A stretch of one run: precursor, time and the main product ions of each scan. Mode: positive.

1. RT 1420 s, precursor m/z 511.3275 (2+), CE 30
<peaks>
[87.045,16]
[89.061,100]
[91.589,27]
[91.595,27]
[133.086,83]
[134.090,17]
[177.112,28]
[179.347,15]
[268.673,15]
[566.530,16]
</peaks>

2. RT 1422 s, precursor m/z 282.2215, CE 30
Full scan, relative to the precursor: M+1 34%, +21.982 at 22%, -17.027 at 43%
<peaks>
[69.071,7]
[95.087,4]
[199.066,6]
[217.024,5]
[219.087,5]
[225.043,7]
[282.222,100]
</peaks>

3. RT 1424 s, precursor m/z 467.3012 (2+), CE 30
<peaks>
[73.029,8]
[80.055,10]
[87.045,9]
[89.061,100]
[102.068,13]
[124.081,12]
[133.086,85]
[155.099,9]
[177.113,27]
[199.126,12]
</peaks>

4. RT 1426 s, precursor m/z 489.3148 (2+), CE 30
<peaks>
[73.029,9]
[80.055,20]
[87.045,15]
[89.061,100]
[91.593,19]
[102.068,20]
[133.086,85]
[140.546,7]
[177.113,30]
[847.615,8]
</peaks>

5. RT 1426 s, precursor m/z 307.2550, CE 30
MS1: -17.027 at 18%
<peaks>
[69.071,36]
[70.074,20]
[71.050,3]
[111.117,100]
[112.121,75]
[113.124,29]
[199.170,4]
[200.173,4]
[201.176,6]
[224.928,4]
</peaks>

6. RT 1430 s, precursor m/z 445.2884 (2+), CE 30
<peaks>
[80.055,9]
[89.061,100]
[91.595,10]
[102.068,18]
[111.118,11]
[133.086,78]
[177.113,29]
[203.128,10]
[336.806,8]
[359.029,9]
</peaks>

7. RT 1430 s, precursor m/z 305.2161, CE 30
<peaks>
[55.055,1]
[69.071,30]
[70.074,3]
[71.050,2]
[83.086,1]
[111.117,100]
[112.121,19]
[199.170,7]
[200.173,2]
</peaks>

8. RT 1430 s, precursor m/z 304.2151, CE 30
<peaks>
[55.055,1]
[69.071,27]
[70.074,1]
[71.050,2]
[111.117,100]
[112.121,8]
[199.170,7]
[200.173,1]
</peaks>

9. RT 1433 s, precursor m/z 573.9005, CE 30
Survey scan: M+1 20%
<peaks>
[86.089,29]
[86.292,31]
[91.592,100]
[100.868,28]
[120.759,28]
[161.282,33]
[178.532,35]
[181.635,32]
[274.499,37]
[508.195,35]
</peaks>

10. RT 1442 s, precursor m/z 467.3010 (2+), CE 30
<peaks>
[73.029,14]
[80.055,11]
[87.045,15]
[89.061,100]
[91.592,12]
[102.068,17]
[131.071,9]
[133.086,93]
[155.099,9]
[177.112,34]
</peaks>

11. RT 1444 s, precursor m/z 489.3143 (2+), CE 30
<peaks>
[80.055,12]
[87.045,9]
[89.061,100]
[91.593,19]
[102.068,16]
[124.082,8]
[133.086,84]
[146.094,8]
[155.099,9]
[177.113,33]
</peaks>

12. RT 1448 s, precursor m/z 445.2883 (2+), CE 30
<peaks>
[80.055,16]
[89.061,100]
[91.596,10]
[102.068,18]
[124.081,12]
[133.086,81]
[155.099,17]
[177.113,20]
[203.128,10]
[221.138,12]
</peaks>

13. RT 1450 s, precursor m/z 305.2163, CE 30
<peaks>
[55.055,2]
[69.071,27]
[70.074,3]
[71.050,2]
[111.117,100]
[112.121,19]
[199.170,7]
[200.173,3]
</peaks>

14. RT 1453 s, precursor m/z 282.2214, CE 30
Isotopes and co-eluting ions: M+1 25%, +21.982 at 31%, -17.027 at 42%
<peaks>
[57.071,5]
[149.023,6]
[150.027,7]
[153.957,6]
[282.221,100]
</peaks>

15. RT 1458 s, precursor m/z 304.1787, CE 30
<peaks>
[55.055,1]
[69.071,26]
[70.074,1]
[71.050,2]
[111.117,100]
[112.121,8]
[199.170,7]
[200.173,1]
</peaks>

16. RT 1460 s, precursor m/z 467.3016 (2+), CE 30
<peaks>
[80.055,11]
[87.045,12]
[89.061,100]
[91.594,9]
[102.068,15]
[124.081,10]
[131.070,7]
[133.086,77]
[155.100,11]
[177.113,24]
</peaks>

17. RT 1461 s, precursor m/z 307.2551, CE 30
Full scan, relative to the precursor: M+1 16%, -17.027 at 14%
<peaks>
[69.071,41]
[70.074,17]
[71.050,3]
[71.077,3]
[111.117,100]
[112.121,79]
[113.124,29]
[200.173,4]
[201.176,7]
[224.927,3]
</peaks>

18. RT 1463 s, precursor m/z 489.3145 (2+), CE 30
<peaks>
[80.055,7]
[87.045,12]
[89.061,100]
[91.591,8]
[102.068,10]
[133.086,75]
[177.112,24]
[361.193,36]
[417.256,34]
[629.495,7]
</peaks>

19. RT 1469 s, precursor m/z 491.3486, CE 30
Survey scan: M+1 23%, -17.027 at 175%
<peaks>
[99.045,3]
[278.856,3]
[305.130,16]
[361.192,100]
[362.196,54]
[363.201,4]
[417.256,38]
[418.259,31]
[473.318,6]
[474.321,9]
</peaks>

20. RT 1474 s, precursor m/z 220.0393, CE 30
<peaks>
[90.977,71]
[101.061,95]
[125.003,64]
[135.946,72]
[136.953,100]
[147.051,59]
[153.956,76]
[177.956,67]
[179.000,59]
[205.159,94]
</peaks>

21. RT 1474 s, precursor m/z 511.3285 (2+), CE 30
<peaks>
[89.061,100]
[91.594,36]
[133.086,79]
[177.113,39]
[338.806,39]
[428.797,21]
[438.166,20]
[803.486,18]
[970.407,19]
[996.846,20]
</peaks>

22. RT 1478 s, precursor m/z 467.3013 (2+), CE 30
<peaks>
[80.055,15]
[87.045,14]
[89.060,100]
[90.064,6]
[91.594,8]
[102.068,13]
[124.081,7]
[133.086,74]
[177.112,31]
[791.517,7]
</peaks>

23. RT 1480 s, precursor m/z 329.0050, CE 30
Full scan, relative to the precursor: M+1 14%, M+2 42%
<peaks>
[98.985,100]
[159.042,2]
[160.917,3]
[174.992,11]
[176.991,3]
[184.970,11]
[227.017,3]
[246.976,2]
[264.987,4]
[265.985,2]
</peaks>

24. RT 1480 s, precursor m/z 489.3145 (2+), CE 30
<peaks>
[73.029,10]
[87.045,12]
[89.061,100]
[91.593,24]
[102.068,12]
[131.070,12]
[133.086,78]
[155.100,11]
[177.112,22]
[361.191,12]
</peaks>

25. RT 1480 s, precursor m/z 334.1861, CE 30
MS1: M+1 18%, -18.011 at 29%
<peaks>
[95.086,58]
[97.065,59]
[99.045,45]
[101.060,100]
[111.117,50]
[115.075,52]
[149.023,90]
[232.925,93]
[250.936,61]
[253.866,46]
</peaks>

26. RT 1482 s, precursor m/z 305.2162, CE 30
<peaks>
[55.055,2]
[69.071,29]
[70.074,3]
[71.050,2]
[83.086,1]
[111.117,100]
[112.121,19]
[199.170,6]
[200.173,3]
</peaks>

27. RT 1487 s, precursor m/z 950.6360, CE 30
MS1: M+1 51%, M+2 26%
<peaks>
[85.029,37]
[119.004,28]
[163.113,29]
[219.174,42]
[221.118,100]
[347.382,27]
[415.176,60]
[543.296,48]
[581.028,40]
[599.357,48]
</peaks>

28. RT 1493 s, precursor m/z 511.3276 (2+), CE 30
<peaks>
[89.061,100]
[91.592,38]
[95.086,16]
[109.102,14]
[133.086,86]
[177.113,40]
[192.050,12]
[201.590,13]
[233.909,12]
[357.612,14]
</peaks>

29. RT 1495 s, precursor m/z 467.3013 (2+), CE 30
<peaks>
[80.055,14]
[87.045,17]
[89.061,100]
[90.064,8]
[91.593,17]
[102.068,13]
[133.086,82]
[155.099,10]
[177.112,33]
[221.138,10]
</peaks>

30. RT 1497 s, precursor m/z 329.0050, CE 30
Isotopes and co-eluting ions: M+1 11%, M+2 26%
<peaks>
[79.893,1]
[95.086,1]
[98.985,100]
[159.042,5]
[174.992,10]
[176.989,3]
[184.970,7]
[246.973,2]
[263.944,2]
[264.987,4]
</peaks>

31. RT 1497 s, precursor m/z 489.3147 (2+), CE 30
<peaks>
[73.029,13]
[87.045,11]
[89.061,100]
[91.594,31]
[102.068,15]
[124.081,13]
[133.086,89]
[155.099,10]
[177.113,33]
[422.428,9]
</peaks>

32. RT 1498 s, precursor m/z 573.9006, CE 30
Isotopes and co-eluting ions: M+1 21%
<peaks>
[79.066,73]
[196.897,97]
[199.959,75]
[237.075,88]
[334.189,93]
[553.553,100]
</peaks>

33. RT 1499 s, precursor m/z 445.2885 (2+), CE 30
<peaks>
[73.029,8]
[80.055,11]
[87.045,10]
[89.061,100]
[91.594,11]
[102.068,15]
[123.081,8]
[133.086,83]
[134.089,8]
[177.113,30]
</peaks>

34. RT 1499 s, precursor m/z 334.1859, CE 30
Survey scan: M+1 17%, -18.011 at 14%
<peaks>
[89.060,72]
[97.066,97]
[99.044,48]
[101.060,73]
[111.118,46]
[113.060,52]
[149.024,81]
[232.925,95]
[250.936,100]
[271.876,51]
</peaks>

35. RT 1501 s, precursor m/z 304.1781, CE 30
<peaks>
[55.055,1]
[69.071,27]
[70.074,1]
[71.050,2]
[111.117,100]
[112.121,8]
[199.170,7]
[200.173,1]
</peaks>

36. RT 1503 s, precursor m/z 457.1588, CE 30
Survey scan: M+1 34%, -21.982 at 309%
<peaks>
[87.125,9]
[109.102,13]
[176.839,12]
[207.114,11]
[242.818,11]
[297.949,11]
[335.194,10]
[379.918,11]
[454.940,13]
[457.156,100]
</peaks>

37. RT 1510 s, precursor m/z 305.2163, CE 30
<peaks>
[55.055,1]
[69.071,30]
[70.074,3]
[71.050,2]
[111.117,100]
[112.121,19]
[199.169,7]
[200.174,2]
</peaks>

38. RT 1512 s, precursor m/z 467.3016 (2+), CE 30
<peaks>
[73.029,9]
[80.055,8]
[87.045,17]
[89.060,100]
[91.590,7]
[91.596,8]
[102.068,14]
[124.081,9]
[133.086,79]
[177.113,37]
</peaks>

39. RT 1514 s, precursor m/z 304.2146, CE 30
<peaks>
[55.055,1]
[69.071,26]
[70.074,1]
[71.050,2]
[111.117,100]
[112.121,8]
[199.169,7]
[200.173,1]
</peaks>

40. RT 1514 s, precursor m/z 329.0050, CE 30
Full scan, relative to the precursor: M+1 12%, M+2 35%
<peaks>
[98.985,100]
[116.995,2]
[129.933,2]
[159.042,4]
[159.914,2]
[160.918,4]
[174.993,9]
[176.990,6]
[184.970,6]
[264.985,4]
</peaks>

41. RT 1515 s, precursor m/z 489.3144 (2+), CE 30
<peaks>
[73.029,10]
[80.055,16]
[87.045,10]
[89.061,100]
[91.593,29]
[102.068,12]
[124.081,9]
[133.086,88]
[177.113,36]
[235.495,8]
</peaks>

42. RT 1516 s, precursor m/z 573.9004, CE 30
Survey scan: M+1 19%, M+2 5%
<peaks>
[251.854,80]
[265.072,78]
[333.761,82]
[565.360,100]
</peaks>

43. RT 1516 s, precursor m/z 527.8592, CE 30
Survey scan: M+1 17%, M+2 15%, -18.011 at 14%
<peaks>
[57.071,49]
[69.071,50]
[109.102,82]
[111.118,40]
[123.117,65]
[133.086,43]
[222.963,43]
[422.805,100]
[502.713,41]
[508.011,41]
</peaks>

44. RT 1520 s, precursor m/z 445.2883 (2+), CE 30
<peaks>
[73.029,12]
[89.061,100]
[91.589,10]
[91.595,15]
[102.068,14]
[124.081,15]
[133.086,78]
[177.113,25]
[203.128,16]
[359.029,12]
</peaks>

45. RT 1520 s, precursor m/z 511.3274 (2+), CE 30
<peaks>
[87.045,13]
[89.061,100]
[91.592,59]
[97.065,14]
[133.086,96]
[149.117,14]
[156.409,16]
[453.841,14]
[499.392,16]
[684.447,14]
</peaks>

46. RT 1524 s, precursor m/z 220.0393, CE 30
<peaks>
[87.045,75]
[89.060,49]
[118.943,54]
[135.946,73]
[136.954,100]
[141.959,58]
[147.050,77]
[153.956,86]
[177.957,64]
[205.159,91]
</peaks>

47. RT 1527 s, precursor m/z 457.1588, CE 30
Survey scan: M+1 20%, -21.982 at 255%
<peaks>
[57.052,10]
[77.957,12]
[97.065,12]
[123.080,13]
[200.034,12]
[335.288,14]
[361.888,14]
[407.880,17]
[457.159,100]
</peaks>

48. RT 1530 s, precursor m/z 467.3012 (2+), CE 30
<peaks>
[73.029,7]
[80.055,14]
[87.045,13]
[89.060,100]
[91.594,8]
[102.068,16]
[124.081,9]
[133.086,76]
[134.090,9]
[177.113,31]
</peaks>

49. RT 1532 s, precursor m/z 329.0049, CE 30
<peaks>
[98.985,100]
[116.995,3]
[159.042,6]
[174.993,10]
[176.989,4]
[184.969,11]
[227.016,2]
[246.975,2]
[264.985,3]
[291.001,2]
</peaks>

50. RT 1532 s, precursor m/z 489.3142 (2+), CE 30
<peaks>
[80.055,10]
[87.045,14]
[89.061,100]
[91.594,9]
[102.068,12]
[133.086,75]
[134.090,9]
[177.113,36]
[221.139,9]
[327.252,13]
</peaks>

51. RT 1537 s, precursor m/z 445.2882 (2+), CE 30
<peaks>
[73.029,10]
[80.055,12]
[87.044,12]
[89.061,100]
[91.596,11]
[124.081,11]
[133.086,82]
[177.113,31]
[203.129,12]
[359.026,11]
</peaks>

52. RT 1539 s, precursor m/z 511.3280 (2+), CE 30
<peaks>
[89.061,100]
[91.591,40]
[97.065,12]
[102.068,20]
[133.086,73]
[142.124,11]
[177.113,26]
[221.138,11]
[341.236,13]
[572.643,12]
</peaks>

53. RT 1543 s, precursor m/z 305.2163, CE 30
<peaks>
[55.055,2]
[69.071,30]
[70.074,3]
[71.050,2]
[111.117,100]
[112.121,19]
[199.170,6]
[200.173,2]
</peaks>

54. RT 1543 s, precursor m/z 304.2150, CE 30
<peaks>
[55.055,1]
[69.071,27]
[70.074,1]
[71.050,2]
[83.086,1]
[111.117,100]
[112.121,8]
[199.170,7]
</peaks>

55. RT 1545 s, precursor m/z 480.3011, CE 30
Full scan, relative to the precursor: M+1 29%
<peaks>
[104.122,7]
[123.946,8]
[207.048,7]
[211.890,8]
[339.199,10]
[357.209,100]
[358.212,13]
[375.220,43]
[399.257,11]
[436.669,8]
</peaks>

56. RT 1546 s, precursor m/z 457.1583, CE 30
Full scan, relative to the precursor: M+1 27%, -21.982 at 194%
<peaks>
[97.102,17]
[99.081,9]
[109.102,24]
[123.117,12]
[135.118,12]
[135.172,12]
[276.870,12]
[457.158,100]
</peaks>

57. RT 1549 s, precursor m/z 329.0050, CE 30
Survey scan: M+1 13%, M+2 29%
<peaks>
[98.985,100]
[116.995,3]
[159.043,5]
[160.918,2]
[174.993,10]
[176.990,5]
[184.970,11]
[214.905,2]
[264.985,2]
[312.326,2]
</peaks>

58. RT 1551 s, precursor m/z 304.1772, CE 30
<peaks>
[55.055,1]
[69.071,26]
[70.074,1]
[71.050,2]
[111.117,100]
[112.121,8]
[199.170,7]
</peaks>

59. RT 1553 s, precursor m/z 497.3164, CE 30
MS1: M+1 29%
<peaks>
[90.948,6]
[392.259,6]
[408.258,6]
[409.266,12]
[410.272,100]
[411.276,34]
[423.241,5]
[438.268,17]
[439.273,5]
[452.320,10]
</peaks>

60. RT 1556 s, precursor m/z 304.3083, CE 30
<peaks>
[55.055,1]
[69.071,26]
[70.074,1]
[71.050,2]
[111.117,100]
[112.121,9]
[199.170,7]
[200.173,1]
</peaks>

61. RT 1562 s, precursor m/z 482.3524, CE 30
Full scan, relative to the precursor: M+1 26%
<peaks>
[188.022,8]
[190.018,8]
[376.288,29]
[394.301,100]
[395.305,24]
[396.255,8]
[412.312,8]
[422.295,66]
[423.298,25]
[482.349,8]
</peaks>

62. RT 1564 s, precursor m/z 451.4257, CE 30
<peaks>
[57.034,20]
[75.045,36]
[93.055,65]
[114.092,100]
[115.095,7]
[132.045,22]
[225.103,7]
[269.092,8]
[343.129,13]
[417.166,14]
</peaks>

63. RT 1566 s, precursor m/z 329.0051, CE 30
<peaks>
[98.985,100]
[116.995,2]
[123.080,2]
[159.042,5]
[160.917,3]
[174.993,10]
[176.991,3]
[184.970,9]
[210.879,2]
[264.985,4]
</peaks>

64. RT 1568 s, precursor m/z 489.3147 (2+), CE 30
<peaks>
[73.029,10]
[80.056,12]
[87.045,12]
[89.061,100]
[91.594,14]
[95.086,9]
[102.068,15]
[124.081,14]
[133.086,72]
[177.113,32]
</peaks>

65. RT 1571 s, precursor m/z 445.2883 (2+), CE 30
<peaks>
[87.044,10]
[89.061,100]
[91.590,11]
[91.595,14]
[102.068,15]
[124.081,9]
[133.086,77]
[155.099,10]
[177.112,26]
[359.029,15]
</peaks>

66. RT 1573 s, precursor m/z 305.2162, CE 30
<peaks>
[55.055,1]
[69.071,26]
[70.074,3]
[71.050,2]
[111.117,100]
[112.121,19]
[199.170,7]
[200.172,2]
</peaks>

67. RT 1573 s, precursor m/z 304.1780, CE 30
<peaks>
[55.055,1]
[69.071,26]
[70.074,1]
[71.050,2]
[111.117,100]
[112.121,9]
[199.170,7]
[200.173,1]
</peaks>

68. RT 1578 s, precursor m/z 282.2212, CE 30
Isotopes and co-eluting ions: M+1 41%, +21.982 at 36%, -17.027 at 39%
<peaks>
[95.086,5]
[121.102,5]
[135.946,5]
[148.872,5]
[150.027,7]
[151.028,7]
[223.066,7]
[225.044,7]
[253.990,6]
[282.222,100]
</peaks>

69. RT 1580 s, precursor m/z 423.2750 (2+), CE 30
<peaks>
[71.086,17]
[89.061,100]
[91.594,56]
[102.068,20]
[124.081,25]
[133.086,63]
[149.024,37]
[217.272,15]
[251.046,16]
[519.098,16]
</peaks>

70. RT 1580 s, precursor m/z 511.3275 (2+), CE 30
<peaks>
[89.061,100]
[91.595,38]
[125.348,15]
[133.087,73]
[175.580,15]
[177.112,26]
[283.175,20]
[429.182,19]
[639.931,16]
[844.326,17]
</peaks>

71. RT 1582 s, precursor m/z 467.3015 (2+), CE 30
<peaks>
[73.029,15]
[80.055,10]
[87.045,12]
[89.061,100]
[102.068,15]
[131.071,7]
[133.086,73]
[177.112,31]
[221.139,9]
[243.152,7]
</peaks>

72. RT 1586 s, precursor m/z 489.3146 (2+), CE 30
<peaks>
[80.055,8]
[87.045,11]
[89.061,100]
[91.591,9]
[124.081,7]
[133.086,81]
[146.094,7]
[177.113,22]
[221.139,9]
[327.251,8]
</peaks>

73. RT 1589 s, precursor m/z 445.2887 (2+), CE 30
<peaks>
[73.029,14]
[80.055,14]
[87.045,12]
[89.061,100]
[91.591,16]
[102.068,15]
[133.086,82]
[177.112,34]
[203.128,16]
[359.029,17]
</peaks>

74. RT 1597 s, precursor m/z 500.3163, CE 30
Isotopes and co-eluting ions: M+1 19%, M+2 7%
<peaks>
[55.935,91]
[72.938,66]
[90.948,62]
[109.102,82]
[151.978,66]
[296.351,47]
[296.692,52]
[385.243,100]
</peaks>

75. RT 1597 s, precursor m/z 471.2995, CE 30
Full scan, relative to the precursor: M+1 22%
<peaks>
[59.038,11]
[99.003,13]
[148.113,12]
[181.825,13]
[270.861,16]
[351.259,16]
[369.268,100]
[387.279,28]
[403.356,14]
[411.314,19]
</peaks>

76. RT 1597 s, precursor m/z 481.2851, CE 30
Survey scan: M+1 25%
<peaks>
[55.935,100]
[71.930,68]
[72.938,70]
[90.948,94]
[97.065,51]
[129.971,55]
[151.977,65]
[385.241,66]
[441.302,75]
[451.293,53]
</peaks>

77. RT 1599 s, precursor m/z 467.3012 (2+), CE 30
<peaks>
[80.055,12]
[87.045,11]
[89.061,100]
[91.590,8]
[91.595,9]
[102.068,12]
[124.081,8]
[133.086,70]
[155.099,7]
[177.112,23]
</peaks>

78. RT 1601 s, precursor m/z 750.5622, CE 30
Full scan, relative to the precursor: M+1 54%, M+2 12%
<peaks>
[56.023,9]
[114.870,10]
[325.822,12]
[588.321,12]
[750.560,100]
</peaks>

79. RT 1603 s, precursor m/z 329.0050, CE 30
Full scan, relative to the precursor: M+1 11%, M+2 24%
<peaks>
[98.985,100]
[116.996,2]
[121.865,2]
[159.042,3]
[160.918,3]
[174.992,9]
[176.991,3]
[184.970,9]
[241.198,2]
[264.986,2]
</peaks>

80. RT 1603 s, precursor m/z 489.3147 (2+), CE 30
<peaks>
[73.029,12]
[87.045,10]
[89.061,100]
[91.594,11]
[97.065,11]
[102.068,15]
[124.081,15]
[133.086,91]
[177.113,27]
[199.126,10]
</peaks>

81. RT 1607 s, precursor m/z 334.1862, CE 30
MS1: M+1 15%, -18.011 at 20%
<peaks>
[89.060,59]
[97.066,84]
[109.065,48]
[111.045,49]
[113.060,88]
[125.096,50]
[149.023,100]
[232.924,79]
[250.937,74]
[271.877,49]
</peaks>

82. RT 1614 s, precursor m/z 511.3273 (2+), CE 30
<peaks>
[89.060,100]
[91.595,35]
[102.068,18]
[133.086,65]
[151.533,17]
[177.113,25]
[221.190,16]
[274.135,16]
[307.990,16]
[948.783,17]
</peaks>

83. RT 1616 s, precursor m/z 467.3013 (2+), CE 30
<peaks>
[73.029,10]
[80.055,8]
[87.045,12]
[89.060,100]
[91.589,8]
[91.595,11]
[102.068,8]
[133.086,73]
[155.100,10]
[177.112,26]
</peaks>

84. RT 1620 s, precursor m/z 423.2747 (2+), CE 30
<peaks>
[80.055,22]
[89.061,100]
[91.591,35]
[91.596,20]
[102.068,25]
[123.081,18]
[133.086,83]
[149.024,37]
[177.112,39]
[251.046,25]
</peaks>

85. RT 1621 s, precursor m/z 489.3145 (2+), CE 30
<peaks>
[80.056,10]
[87.045,15]
[89.061,100]
[91.591,13]
[102.068,13]
[124.081,11]
[133.086,85]
[155.099,15]
[177.113,26]
[221.139,9]
</peaks>

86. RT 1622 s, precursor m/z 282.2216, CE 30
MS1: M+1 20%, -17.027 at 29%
<peaks>
[65.974,5]
[95.086,5]
[123.081,7]
[150.027,6]
[151.029,8]
[163.114,6]
[217.022,9]
[225.044,7]
[236.187,5]
[282.222,100]
</peaks>

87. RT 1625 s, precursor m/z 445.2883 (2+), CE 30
<peaks>
[73.029,15]
[87.045,10]
[89.061,100]
[91.595,11]
[102.068,14]
[111.117,10]
[124.081,10]
[133.086,69]
[177.113,29]
[359.029,12]
</peaks>

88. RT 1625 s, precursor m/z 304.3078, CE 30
<peaks>
[55.055,1]
[69.071,27]
[70.074,1]
[71.050,2]
[111.117,100]
[112.121,9]
[199.170,8]
[200.173,1]
</peaks>

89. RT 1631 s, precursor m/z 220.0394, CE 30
<peaks>
[87.045,60]
[101.060,55]
[115.076,45]
[118.943,49]
[135.945,86]
[136.953,100]
[153.956,72]
[155.032,60]
[177.958,72]
[205.159,96]
</peaks>

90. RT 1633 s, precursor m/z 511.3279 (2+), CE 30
<peaks>
[87.045,15]
[89.061,100]
[91.591,46]
[102.068,14]
[133.087,73]
[177.111,21]
[221.140,14]
[471.896,17]
[639.740,15]
[922.544,15]
</peaks>

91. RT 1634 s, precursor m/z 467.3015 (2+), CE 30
<peaks>
[73.029,11]
[80.055,13]
[87.045,13]
[89.061,100]
[91.592,12]
[102.068,23]
[133.086,79]
[175.096,6]
[177.113,29]
[265.165,6]
</peaks>

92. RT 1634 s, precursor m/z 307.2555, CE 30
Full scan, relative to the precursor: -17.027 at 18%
<peaks>
[57.071,3]
[69.071,39]
[70.074,16]
[71.077,4]
[111.117,100]
[112.121,82]
[113.124,29]
[199.170,4]
[200.172,4]
[201.176,9]
</peaks>

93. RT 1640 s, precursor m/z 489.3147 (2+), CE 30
<peaks>
[80.055,12]
[87.045,16]
[89.061,100]
[91.595,9]
[99.045,9]
[102.068,10]
[133.086,75]
[177.112,19]
[199.126,10]
[327.253,19]
</peaks>

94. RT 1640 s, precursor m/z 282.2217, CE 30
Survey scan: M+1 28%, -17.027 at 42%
<peaks>
[57.071,7]
[123.081,6]
[149.024,7]
[153.956,8]
[164.978,5]
[181.827,5]
[225.044,8]
[282.222,100]
</peaks>

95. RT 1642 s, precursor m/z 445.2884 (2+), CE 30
<peaks>
[80.055,15]
[87.045,15]
[89.061,100]
[91.058,11]
[91.592,15]
[133.086,91]
[164.104,9]
[177.113,39]
[203.128,21]
[359.028,18]
</peaks>

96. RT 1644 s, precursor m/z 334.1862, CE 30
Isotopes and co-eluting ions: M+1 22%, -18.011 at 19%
<peaks>
[67.966,37]
[69.071,46]
[89.060,48]
[97.065,83]
[113.060,61]
[149.024,63]
[232.925,92]
[250.935,100]
[251.003,48]
[270.905,43]
</peaks>

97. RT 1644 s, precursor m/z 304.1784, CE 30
<peaks>
[55.055,1]
[69.071,26]
[70.074,1]
[71.050,2]
[83.086,1]
[111.117,100]
[112.121,9]
[199.170,7]
[200.173,1]
</peaks>

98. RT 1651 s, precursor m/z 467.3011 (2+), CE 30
<peaks>
[73.029,11]
[80.055,8]
[87.045,14]
[89.061,100]
[91.593,11]
[102.068,13]
[124.081,9]
[131.070,6]
[133.086,91]
[177.113,33]
</peaks>

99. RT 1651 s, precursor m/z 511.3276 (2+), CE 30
<peaks>
[87.045,39]
[89.061,98]
[91.595,60]
[102.068,19]
[133.087,100]
[177.113,34]
[364.276,20]
[452.240,20]
[499.500,21]
[743.581,18]
</peaks>

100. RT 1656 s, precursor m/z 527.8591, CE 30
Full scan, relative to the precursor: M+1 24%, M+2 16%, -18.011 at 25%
<peaks>
[61.513,66]
[67.720,53]
[91.594,93]
[93.453,51]
[120.472,56]
[186.117,69]
[399.289,61]
[422.803,100]
</peaks>

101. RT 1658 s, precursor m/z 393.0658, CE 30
<peaks>
[57.071,13]
[71.086,15]
[72.089,4]
[149.024,100]
[150.027,56]
[151.029,6]
[167.035,8]
[168.038,5]
[248.915,3]
[308.901,4]
</peaks>

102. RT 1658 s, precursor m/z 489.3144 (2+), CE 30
<peaks>
[80.055,10]
[87.045,14]
[89.061,100]
[91.593,32]
[102.068,12]
[133.086,87]
[155.100,8]
[177.113,25]
[327.252,10]
[758.596,8]
</peaks>

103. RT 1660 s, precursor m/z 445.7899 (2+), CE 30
<peaks>
[73.029,13]
[80.055,15]
[87.045,17]
[89.061,100]
[90.064,12]
[91.594,36]
[102.068,15]
[133.086,91]
[177.113,33]
[359.028,19]
</peaks>

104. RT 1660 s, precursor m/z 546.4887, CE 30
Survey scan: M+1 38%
<peaks>
[119.907,14]
[393.786,17]
[415.856,17]
[528.478,31]
[546.488,100]
</peaks>

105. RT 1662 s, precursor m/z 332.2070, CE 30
<peaks>
[89.060,48]
[97.066,100]
[111.082,45]
[111.118,41]
[115.076,54]
[149.024,61]
[169.087,39]
[232.926,54]
[250.937,47]
[288.269,39]
</peaks>

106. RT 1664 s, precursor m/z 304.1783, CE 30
<peaks>
[55.055,1]
[69.071,25]
[70.074,1]
[71.050,2]
[83.086,1]
[111.117,100]
[112.121,8]
[199.170,7]
[200.173,1]
</peaks>

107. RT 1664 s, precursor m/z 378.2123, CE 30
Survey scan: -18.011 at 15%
<peaks>
[89.060,30]
[236.879,38]
[248.879,26]
[254.888,42]
[276.875,24]
[278.925,55]
[295.928,51]
[296.936,100]
[322.951,42]
[337.974,64]
</peaks>

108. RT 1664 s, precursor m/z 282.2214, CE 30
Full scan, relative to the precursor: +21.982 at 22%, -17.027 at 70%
<peaks>
[109.102,10]
[123.117,5]
[137.969,5]
[151.028,6]
[163.045,5]
[179.982,6]
[217.023,9]
[225.043,6]
[258.104,5]
[282.222,100]
</peaks>

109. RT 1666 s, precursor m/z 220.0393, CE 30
<peaks>
[59.050,63]
[87.045,74]
[89.060,50]
[101.060,73]
[135.946,77]
[136.953,88]
[141.959,52]
[153.956,51]
[155.032,48]
[205.159,100]
</peaks>

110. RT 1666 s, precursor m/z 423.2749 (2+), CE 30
<peaks>
[89.060,98]
[91.589,44]
[91.595,64]
[124.081,25]
[133.086,100]
[149.024,56]
[170.115,24]
[177.111,27]
[251.046,41]
[707.602,25]
</peaks>

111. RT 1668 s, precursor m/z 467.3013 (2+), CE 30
<peaks>
[73.029,9]
[80.055,11]
[87.045,15]
[89.061,100]
[91.590,10]
[102.068,21]
[133.086,88]
[155.100,11]
[177.113,29]
[221.139,10]
</peaks>

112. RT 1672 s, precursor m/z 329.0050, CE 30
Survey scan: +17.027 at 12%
<peaks>
[98.985,100]
[109.025,2]
[116.995,2]
[159.042,4]
[160.917,3]
[174.992,11]
[176.989,5]
[184.970,8]
[246.976,2]
[264.987,3]
</peaks>

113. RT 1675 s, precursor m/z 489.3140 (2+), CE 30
<peaks>
[73.029,13]
[89.060,100]
[91.594,26]
[97.066,9]
[102.068,17]
[124.081,13]
[131.071,9]
[133.086,66]
[177.113,23]
[221.138,10]
</peaks>

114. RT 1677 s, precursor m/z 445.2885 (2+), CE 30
<peaks>
[73.029,10]
[80.055,12]
[87.045,18]
[89.061,100]
[91.592,11]
[111.117,9]
[124.081,12]
[133.086,78]
[177.112,25]
[203.129,16]
</peaks>

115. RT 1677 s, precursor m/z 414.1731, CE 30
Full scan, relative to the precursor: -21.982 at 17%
<peaks>
[116.962,11]
[138.149,11]
[226.967,29]
[251.004,55]
[269.014,100]
[287.026,14]
[311.280,12]
</peaks>

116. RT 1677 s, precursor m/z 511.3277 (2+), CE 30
<peaks>
[87.045,21]
[89.061,100]
[91.590,33]
[91.596,34]
[133.086,96]
[177.113,35]
[199.126,22]
[238.414,19]
[596.417,19]
[943.381,19]
</peaks>

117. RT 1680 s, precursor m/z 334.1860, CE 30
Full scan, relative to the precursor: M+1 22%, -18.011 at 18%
<peaks>
[89.061,47]
[97.065,100]
[99.045,41]
[101.060,60]
[111.117,48]
[113.060,85]
[115.076,51]
[123.081,40]
[149.024,51]
[250.934,87]
</peaks>

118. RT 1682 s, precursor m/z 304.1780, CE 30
<peaks>
[55.055,1]
[69.071,25]
[70.074,1]
[71.050,2]
[111.117,100]
[112.121,8]
[199.170,7]
[200.173,1]
</peaks>

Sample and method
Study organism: Reticulitermes speratus
MS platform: Q Exactive
Sample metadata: tissue: Queen food; organism: Reticulitermes speratus; isolate: QF_MT552
